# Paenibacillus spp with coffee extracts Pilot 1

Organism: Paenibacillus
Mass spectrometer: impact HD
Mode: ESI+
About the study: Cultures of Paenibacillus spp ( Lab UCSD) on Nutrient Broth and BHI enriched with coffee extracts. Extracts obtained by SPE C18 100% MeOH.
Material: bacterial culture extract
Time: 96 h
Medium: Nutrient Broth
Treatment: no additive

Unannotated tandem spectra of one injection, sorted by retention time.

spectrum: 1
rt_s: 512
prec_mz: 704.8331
productMz: [117.057, 157.075, 175.106, 186.099, 233.155, 313.183, 389.244, 409.261, 438.281, 438.785, 447.286, 467.303, 496.324, 505.330, 525.345, 551.326, 563.379, 607.392, 621.418, 663.457, 679.465, 686.804, 687.137, 687.471, 701.477, 701.814, 702.146, 702.477]
int: [16, 14, 17, 41, 17, 18, 20, 18, 18, 17, 32, 23, 23, 25, 22, 13, 16, 17, 16, 31, 17, 100, 100, 47, 39, 39, 15, 18]

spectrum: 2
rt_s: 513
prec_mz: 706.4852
productMz: [117.057, 175.108, 186.100, 380.233, 389.243, 409.258, 438.281, 447.287, 467.303, 496.327, 505.333, 607.394, 663.458, 679.460, 686.803, 687.138, 687.474, 687.804, 706.485]
int: [1, 1, 1, 1, 1, 1, 1, 1, 1, 1, 1, 1, 1, 1, 4, 4, 1, 1, 100]

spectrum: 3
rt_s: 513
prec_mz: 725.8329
productMz: [685.437, 686.442, 687.445, 705.475, 705.814, 706.150, 706.484, 706.821, 707.154, 707.482, 725.832]
int: [100, 46, 11, 2, 2, 25, 22, 13, 7, 3, 61]

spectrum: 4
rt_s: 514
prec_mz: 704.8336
productMz: [117.058, 175.106, 186.098, 233.154, 313.184, 371.232, 380.234, 389.242, 409.258, 438.278, 438.787, 447.287, 467.304, 505.333, 525.349, 525.850, 554.367, 563.372, 607.388, 621.425, 679.460, 686.803, 687.137, 687.471, 701.477, 701.810, 702.144, 702.478]
int: [52, 33, 39, 32, 28, 24, 38, 49, 33, 44, 26, 48, 60, 36, 35, 24, 27, 27, 35, 26, 41, 100, 83, 48, 31, 48, 25, 37]

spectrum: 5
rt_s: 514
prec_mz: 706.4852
productMz: [117.057, 175.106, 186.099, 371.230, 380.235, 389.241, 409.257, 438.283, 447.287, 467.302, 496.324, 505.329, 554.368, 563.374, 607.388, 686.804, 687.137, 687.472, 687.806, 706.485]
int: [1, 1, 1, 1, 1, 1, 1, 1, 1, 1, 1, 1, 1, 1, 1, 2, 2, 1, 1, 100]

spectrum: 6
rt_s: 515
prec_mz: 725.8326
productMz: [685.438, 686.441, 687.444, 705.811, 706.150, 706.484, 706.820, 707.155, 707.484, 722.238, 722.490, 725.832]
int: [100, 47, 11, 3, 29, 24, 15, 7, 5, 3, 2, 81]

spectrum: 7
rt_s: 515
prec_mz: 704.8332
productMz: [117.057, 175.106, 186.098, 233.153, 313.184, 351.216, 380.234, 389.244, 409.258, 438.282, 438.781, 447.288, 467.308, 496.320, 505.329, 525.346, 554.372, 563.375, 607.390, 621.412, 679.458, 686.801, 687.136, 687.472, 701.480, 701.811, 702.479, 702.979]
int: [66, 42, 63, 54, 67, 60, 48, 84, 56, 62, 51, 76, 62, 77, 65, 66, 48, 50, 41, 43, 73, 100, 77, 61, 57, 47, 47, 52]

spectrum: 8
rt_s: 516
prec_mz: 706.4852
productMz: [117.057, 157.075, 175.107, 186.099, 233.154, 313.184, 380.237, 389.242, 409.260, 438.280, 447.287, 467.300, 467.805, 496.327, 505.329, 525.351, 554.369, 686.803, 687.137, 687.468, 706.484]
int: [1, 1, 1, 1, 1, 1, 1, 1, 1, 1, 1, 1, 1, 1, 1, 1, 1, 1, 1, 1, 100]

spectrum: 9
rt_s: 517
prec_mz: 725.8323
productMz: [559.517, 685.438, 686.441, 687.444, 706.149, 706.483, 706.818, 707.153, 707.485, 722.231, 722.492, 725.832]
int: [2, 85, 40, 10, 28, 25, 16, 8, 3, 2, 2, 100]

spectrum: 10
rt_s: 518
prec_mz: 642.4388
productMz: [99.044, 104.955, 157.094, 158.098, 371.238, 400.248, 429.281, 487.319, 559.517, 560.520, 577.482, 639.109, 639.360, 639.573, 640.414, 642.438]
int: [2, 2, 4, 1, 1, 1, 1, 1, 16, 5, 2, 1, 1, 1, 2, 100]

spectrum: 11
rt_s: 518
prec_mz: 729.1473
productMz: [685.439, 686.442, 687.447, 706.152, 706.486, 706.819, 707.153, 707.488, 725.499, 725.833, 726.167, 726.502, 726.836, 727.170]
int: [73, 39, 9, 44, 46, 29, 15, 5, 53, 100, 80, 39, 16, 5]

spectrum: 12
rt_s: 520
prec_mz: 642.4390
productMz: [80.991, 104.957, 157.095, 166.981, 186.971, 206.119, 215.140, 295.171, 371.234, 429.277, 559.517, 560.519, 561.519, 578.479, 628.417, 639.416, 640.920, 642.437]
int: [1, 1, 2, 1, 1, 1, 2, 1, 1, 1, 8, 4, 2, 1, 1, 1, 1, 100]

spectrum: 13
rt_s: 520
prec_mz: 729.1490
productMz: [685.438, 686.442, 687.445, 706.152, 706.485, 706.819, 707.154, 707.491, 725.498, 725.833, 726.168, 726.501, 726.835, 727.169]
int: [60, 34, 7, 38, 37, 26, 11, 4, 49, 100, 79, 42, 15, 5]

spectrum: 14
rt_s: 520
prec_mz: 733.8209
productMz: [687.136, 706.151, 706.485, 706.820, 707.154, 707.488, 707.822, 708.148, 730.492, 730.826, 731.163]
int: [2, 89, 100, 67, 36, 21, 7, 3, 5, 3, 4]

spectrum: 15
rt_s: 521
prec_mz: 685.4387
productMz: [519.261, 661.789, 662.126, 685.437]
int: [1, 1, 1, 100]

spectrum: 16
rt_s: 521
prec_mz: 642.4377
productMz: [99.042, 157.095, 172.953, 176.038, 211.068, 362.229, 429.279, 559.513, 560.523, 561.526, 577.476, 583.397, 628.098, 639.413, 640.429, 642.437]
int: [1, 5, 2, 1, 1, 1, 1, 7, 2, 1, 1, 1, 1, 1, 1, 100]

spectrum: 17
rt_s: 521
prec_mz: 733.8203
productMz: [706.149, 706.484, 706.820, 707.154, 707.484, 707.818, 710.975, 715.486, 730.496, 730.828, 731.162]
int: [87, 100, 72, 35, 19, 7, 3, 2, 4, 4, 2]

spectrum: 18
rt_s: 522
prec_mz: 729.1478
productMz: [685.437, 686.442, 687.446, 706.150, 706.486, 706.817, 707.154, 707.487, 725.497, 725.832, 726.167, 726.501, 726.837, 727.169]
int: [54, 31, 7, 31, 32, 21, 11, 4, 54, 100, 83, 40, 14, 6]

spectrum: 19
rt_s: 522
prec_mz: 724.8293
productMz: [117.057, 175.106, 409.261, 438.283, 447.289, 685.438, 686.442, 687.445, 706.151, 706.484, 706.819, 707.154, 707.482, 721.162, 721.492, 721.735, 721.832, 721.983, 722.166, 722.235, 722.483, 722.731, 724.825]
int: [2, 2, 2, 3, 2, 100, 40, 7, 27, 31, 18, 8, 2, 4, 12, 13, 5, 12, 2, 8, 6, 3, 30]

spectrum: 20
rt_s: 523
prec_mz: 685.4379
productMz: [519.263, 685.437]
int: [1, 100]

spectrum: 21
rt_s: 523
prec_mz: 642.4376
productMz: [80.991, 99.043, 115.040, 157.093, 175.007, 186.968, 206.117, 215.142, 254.964, 268.978, 412.991, 559.513, 560.517, 577.486, 621.419, 639.431, 642.438]
int: [2, 1, 1, 4, 1, 2, 2, 2, 2, 1, 1, 11, 5, 1, 1, 2, 100]

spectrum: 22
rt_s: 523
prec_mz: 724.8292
productMz: [389.243, 409.256, 438.286, 447.287, 496.324, 685.437, 686.441, 687.446, 706.151, 706.484, 706.820, 707.152, 707.481, 721.161, 721.487, 721.731, 721.830, 721.983, 722.231, 722.484, 724.826]
int: [3, 2, 3, 2, 2, 100, 43, 8, 26, 28, 17, 8, 3, 6, 10, 11, 3, 11, 6, 4, 33]

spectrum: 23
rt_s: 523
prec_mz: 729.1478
productMz: [685.437, 686.441, 687.443, 706.151, 706.485, 706.818, 707.154, 707.486, 725.497, 725.832, 726.167, 726.501, 726.834, 727.170]
int: [46, 26, 6, 23, 31, 18, 9, 3, 57, 100, 82, 38, 14, 5]

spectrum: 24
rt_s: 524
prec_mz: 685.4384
productMz: [661.452, 661.787, 685.438]
int: [1, 1, 100]

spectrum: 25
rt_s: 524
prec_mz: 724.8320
productMz: [389.243, 409.259, 447.286, 467.302, 679.459, 685.438, 686.441, 687.446, 706.150, 706.485, 706.819, 707.153, 707.483, 721.160, 721.487, 721.733, 721.832, 721.983, 722.234, 722.485, 722.728, 724.826]
int: [2, 3, 3, 2, 2, 100, 46, 9, 23, 29, 16, 7, 3, 5, 13, 12, 3, 14, 10, 6, 3, 33]

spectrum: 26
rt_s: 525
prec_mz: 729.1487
productMz: [685.437, 686.440, 687.447, 706.150, 706.485, 706.819, 707.154, 707.487, 725.497, 725.832, 726.167, 726.502, 726.836, 727.172]
int: [41, 22, 5, 19, 22, 14, 6, 2, 53, 100, 85, 41, 16, 5]

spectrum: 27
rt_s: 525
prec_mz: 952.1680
productMz: [157.095, 706.485, 725.834, 726.165, 861.599, 871.587, 871.925, 872.263, 890.942, 891.271, 891.615, 891.947, 892.272, 895.287, 895.617, 899.627, 899.960, 900.292, 900.959, 905.621, 905.949, 906.273, 906.631, 921.302, 925.636, 925.968, 950.309, 952.167]
int: [9, 5, 4, 3, 3, 4, 4, 5, 6, 12, 6, 6, 2, 3, 4, 2, 3, 2, 3, 3, 3, 4, 3, 4, 4, 2, 4, 100]

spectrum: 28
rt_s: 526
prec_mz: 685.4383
productMz: [661.453, 661.790, 685.437]
int: [1, 1, 100]

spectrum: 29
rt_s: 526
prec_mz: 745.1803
productMz: [186.099, 215.123, 409.256, 447.286, 703.424, 706.151, 706.485, 706.825, 707.154, 715.484, 715.814, 720.825, 721.737, 721.987, 722.233, 724.826, 725.163, 725.499, 725.831, 726.166, 726.499, 726.835, 727.169, 741.176, 741.514, 742.752, 743.497, 745.180]
int: [2, 3, 3, 3, 3, 6, 8, 4, 2, 3, 3, 2, 4, 3, 2, 5, 8, 55, 49, 26, 15, 5, 2, 3, 4, 2, 5, 100]

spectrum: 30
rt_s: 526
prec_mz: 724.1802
productMz: [215.123, 409.259, 438.280, 447.288, 467.301, 496.323, 525.348, 685.438, 686.442, 687.444, 706.151, 706.485, 706.820, 707.149, 720.826, 721.160, 721.486, 721.734, 721.829, 721.984, 722.234, 722.484]
int: [2, 2, 3, 2, 2, 2, 2, 100, 36, 9, 17, 18, 10, 3, 5, 7, 18, 20, 2, 18, 10, 7]

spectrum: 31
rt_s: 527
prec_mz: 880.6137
productMz: [217.085, 706.148, 706.482, 725.835, 726.169, 818.225, 818.566, 818.895, 822.898, 823.233, 823.562, 825.824, 840.083, 840.331, 840.588, 840.834, 856.915, 857.255, 857.586, 857.922, 860.926, 861.263, 861.602, 876.604, 876.932, 877.266, 877.593, 880.615]
int: [6, 5, 8, 11, 7, 5, 6, 5, 10, 10, 10, 6, 9, 12, 8, 7, 19, 12, 12, 6, 11, 12, 8, 12, 15, 12, 13, 100]

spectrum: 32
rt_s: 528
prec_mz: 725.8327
productMz: [115.041, 117.057, 175.106, 186.099, 371.227, 380.234, 389.244, 409.260, 438.279, 447.286, 467.303, 496.325, 505.331, 563.375, 641.434, 679.463, 685.438, 686.441, 687.443, 706.151, 706.484, 706.818, 707.153, 721.980, 722.234, 722.484, 722.735, 725.833]
int: [1, 1, 1, 1, 1, 1, 1, 1, 1, 1, 1, 1, 1, 1, 1, 1, 31, 14, 4, 6, 6, 3, 2, 1, 1, 1, 1, 100]

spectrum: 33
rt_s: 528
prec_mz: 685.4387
productMz: [519.259, 661.450, 661.785, 662.116, 685.438]
int: [1, 1, 1, 1, 100]

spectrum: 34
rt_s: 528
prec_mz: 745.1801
productMz: [157.095, 175.109, 389.244, 438.286, 496.324, 703.431, 706.152, 706.482, 706.821, 715.811, 721.731, 721.978, 722.242, 722.474, 724.821, 725.162, 725.498, 725.832, 726.168, 726.501, 726.840, 741.180, 741.517, 741.836, 742.185, 742.508, 743.496, 745.179]
int: [2, 1, 2, 2, 3, 2, 4, 3, 3, 3, 3, 1, 2, 2, 5, 6, 43, 37, 23, 9, 4, 3, 5, 2, 1, 2, 4, 100]

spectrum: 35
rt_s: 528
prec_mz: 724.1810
productMz: [117.058, 175.107, 409.258, 438.282, 447.284, 467.302, 496.323, 505.330, 621.416, 685.437, 686.441, 687.442, 706.149, 706.485, 706.817, 707.154, 720.826, 721.161, 721.482, 721.734, 721.982, 722.234, 722.486]
int: [2, 3, 3, 3, 3, 2, 3, 2, 2, 100, 35, 7, 14, 10, 7, 2, 4, 6, 11, 16, 14, 9, 7]

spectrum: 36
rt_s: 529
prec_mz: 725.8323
productMz: [117.057, 175.107, 186.099, 313.186, 351.213, 371.231, 380.233, 389.241, 409.259, 438.282, 447.288, 467.302, 496.325, 505.330, 525.350, 583.389, 621.419, 679.466, 685.438, 686.441, 687.442, 706.146, 706.483, 706.819, 707.151, 722.234, 722.487, 725.832]
int: [1, 1, 1, 1, 1, 1, 1, 1, 1, 1, 1, 1, 1, 1, 1, 1, 1, 1, 25, 10, 3, 4, 3, 3, 1, 2, 1, 100]

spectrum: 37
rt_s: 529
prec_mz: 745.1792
productMz: [115.041, 117.056, 244.147, 389.245, 409.262, 447.286, 467.301, 699.967, 703.422, 706.149, 706.478, 706.827, 721.478, 721.732, 721.984, 724.740, 724.823, 725.157, 725.244, 725.498, 725.833, 726.168, 726.500, 726.833, 741.509, 741.847, 743.495, 745.178]
int: [2, 2, 1, 1, 1, 2, 2, 1, 1, 2, 2, 2, 2, 2, 2, 1, 3, 3, 2, 36, 35, 20, 8, 4, 4, 2, 2, 100]

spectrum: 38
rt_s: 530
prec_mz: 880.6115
productMz: [217.081, 706.494, 725.497, 725.838, 726.162, 745.178, 822.898, 823.233, 823.562, 825.817, 836.832, 837.562, 840.076, 840.336, 840.584, 840.834, 856.918, 857.257, 857.589, 857.922, 860.929, 861.262, 861.611, 876.602, 876.932, 877.260, 877.603, 880.612]
int: [6, 4, 12, 11, 8, 5, 8, 10, 8, 4, 4, 4, 7, 15, 12, 8, 11, 14, 13, 4, 7, 9, 7, 6, 14, 11, 11, 100]

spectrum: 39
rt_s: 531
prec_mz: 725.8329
productMz: [117.056, 175.106, 186.099, 313.185, 380.235, 389.239, 409.258, 438.280, 447.285, 467.302, 467.805, 496.324, 505.332, 525.351, 554.368, 621.416, 679.459, 685.437, 686.442, 687.443, 706.153, 706.485, 706.819, 707.152, 722.236, 722.488, 722.731, 725.832]
int: [1, 1, 1, 1, 1, 1, 1, 1, 1, 1, 1, 1, 1, 1, 1, 1, 1, 21, 11, 3, 2, 2, 1, 1, 1, 1, 1, 100]

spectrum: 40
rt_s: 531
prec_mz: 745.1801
productMz: [117.057, 186.098, 233.154, 273.169, 380.233, 409.259, 447.289, 467.301, 525.849, 621.416, 706.480, 721.485, 721.736, 722.234, 724.823, 724.992, 725.162, 725.496, 725.834, 726.167, 726.500, 726.836, 727.168, 741.514, 741.842, 743.004, 743.493, 745.180]
int: [1, 1, 1, 1, 1, 1, 1, 2, 1, 1, 2, 1, 1, 2, 2, 1, 2, 30, 29, 18, 10, 4, 1, 2, 2, 1, 2, 100]

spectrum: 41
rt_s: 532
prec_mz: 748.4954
productMz: [724.823, 725.166, 725.498, 725.833, 726.167, 726.500, 726.834, 744.508, 744.846, 745.180, 745.515, 745.849, 746.182, 746.515, 746.758]
int: [2, 3, 47, 43, 29, 14, 5, 2, 58, 100, 71, 36, 13, 6, 2]

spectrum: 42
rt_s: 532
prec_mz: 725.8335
productMz: [117.056, 175.108, 186.099, 233.156, 313.183, 380.238, 389.242, 409.260, 438.281, 447.288, 467.303, 467.805, 496.324, 496.825, 505.328, 525.349, 554.369, 563.374, 679.457, 685.437, 686.441, 687.445, 706.150, 706.486, 706.821, 722.231, 722.481, 725.833]
int: [1, 1, 1, 1, 1, 1, 1, 1, 1, 1, 1, 1, 1, 1, 1, 1, 1, 1, 1, 21, 9, 2, 1, 1, 1, 1, 1, 100]

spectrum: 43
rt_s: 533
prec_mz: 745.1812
productMz: [117.056, 186.097, 233.155, 380.245, 389.245, 447.283, 467.305, 554.875, 679.455, 706.150, 721.730, 721.973, 724.747, 724.985, 725.161, 725.497, 725.832, 726.168, 726.500, 726.833, 727.168, 728.501, 737.505, 741.505, 741.840, 742.508, 743.500, 745.180]
int: [1, 1, 1, 1, 1, 1, 1, 1, 1, 1, 1, 1, 1, 1, 2, 31, 29, 16, 7, 4, 1, 1, 1, 2, 2, 1, 1, 100]

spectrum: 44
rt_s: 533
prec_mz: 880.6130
productMz: [186.101, 725.499, 725.829, 726.174, 726.505, 744.845, 745.182, 822.894, 823.234, 823.903, 825.827, 826.074, 836.826, 840.076, 840.331, 840.587, 840.840, 856.924, 857.258, 857.590, 857.934, 861.264, 861.592, 876.607, 876.932, 877.265, 877.598, 880.614]
int: [6, 7, 13, 6, 5, 5, 4, 5, 10, 5, 4, 5, 5, 7, 12, 13, 5, 7, 13, 10, 4, 8, 5, 5, 16, 9, 13, 100]

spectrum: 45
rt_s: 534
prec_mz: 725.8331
productMz: [117.058, 157.074, 175.107, 186.098, 233.156, 313.186, 380.235, 389.244, 409.260, 409.760, 438.281, 447.288, 467.304, 496.325, 505.331, 525.347, 554.369, 563.378, 621.417, 679.467, 685.438, 686.441, 687.445, 706.153, 706.489, 722.237, 722.487, 725.833]
int: [1, 1, 1, 1, 1, 1, 1, 1, 1, 1, 1, 1, 1, 1, 1, 1, 1, 1, 1, 1, 17, 8, 2, 1, 1, 1, 1, 100]

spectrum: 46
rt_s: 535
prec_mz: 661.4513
productMz: [99.044, 157.095, 172.952, 175.108, 186.969, 206.115, 235.136, 371.228, 429.278, 453.982, 495.262, 591.489, 603.418, 607.394, 608.395, 647.435, 657.778, 658.114, 659.432, 659.940, 661.451]
int: [2, 5, 1, 1, 2, 2, 1, 1, 2, 1, 4, 2, 1, 2, 2, 1, 2, 1, 2, 1, 100]

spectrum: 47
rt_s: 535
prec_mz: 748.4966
productMz: [725.498, 725.833, 726.167, 726.503, 726.834, 744.505, 744.845, 745.179, 745.515, 745.849, 746.184, 746.514]
int: [39, 41, 27, 14, 6, 2, 60, 100, 74, 38, 13, 5]

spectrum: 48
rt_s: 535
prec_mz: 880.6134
productMz: [554.367, 725.499, 725.837, 726.168, 744.846, 745.180, 818.547, 818.887, 822.892, 823.231, 826.077, 835.062, 840.080, 840.337, 840.584, 840.833, 841.084, 856.917, 857.258, 857.586, 857.920, 861.265, 861.600, 876.601, 876.936, 877.270, 877.605, 880.613]
int: [5, 6, 13, 9, 5, 6, 5, 4, 6, 5, 5, 4, 12, 14, 12, 6, 6, 7, 10, 11, 5, 7, 6, 6, 19, 13, 9, 100]

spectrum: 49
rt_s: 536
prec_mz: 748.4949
productMz: [725.496, 725.832, 726.166, 726.501, 726.834, 744.505, 744.844, 745.179, 745.514, 745.849, 746.183, 746.516]
int: [35, 43, 25, 13, 5, 3, 62, 100, 82, 40, 17, 5]

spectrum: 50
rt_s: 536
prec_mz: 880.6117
productMz: [525.848, 725.495, 725.833, 726.167, 726.501, 745.183, 745.511, 820.049, 825.824, 827.898, 828.231, 836.824, 840.083, 840.332, 840.586, 840.840, 856.916, 857.253, 857.588, 857.925, 860.936, 861.267, 876.598, 876.935, 877.103, 877.264, 877.606, 880.612]
int: [4, 11, 10, 7, 5, 4, 5, 4, 4, 5, 4, 4, 6, 10, 11, 9, 9, 11, 5, 4, 5, 5, 13, 17, 6, 11, 8, 100]

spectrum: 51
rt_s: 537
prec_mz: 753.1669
productMz: [88.072, 685.440, 686.439, 687.440, 706.487, 710.724, 710.970, 725.497, 725.832, 726.166, 726.502, 726.837, 727.172, 727.501, 733.160, 735.164, 736.240, 736.499, 736.744, 749.504, 749.835, 750.177, 750.258, 750.509, 750.752, 751.009, 751.258, 751.502]
int: [2, 12, 6, 2, 2, 3, 3, 96, 100, 63, 41, 26, 9, 5, 4, 2, 5, 2, 3, 4, 5, 7, 2, 11, 10, 8, 4, 6]
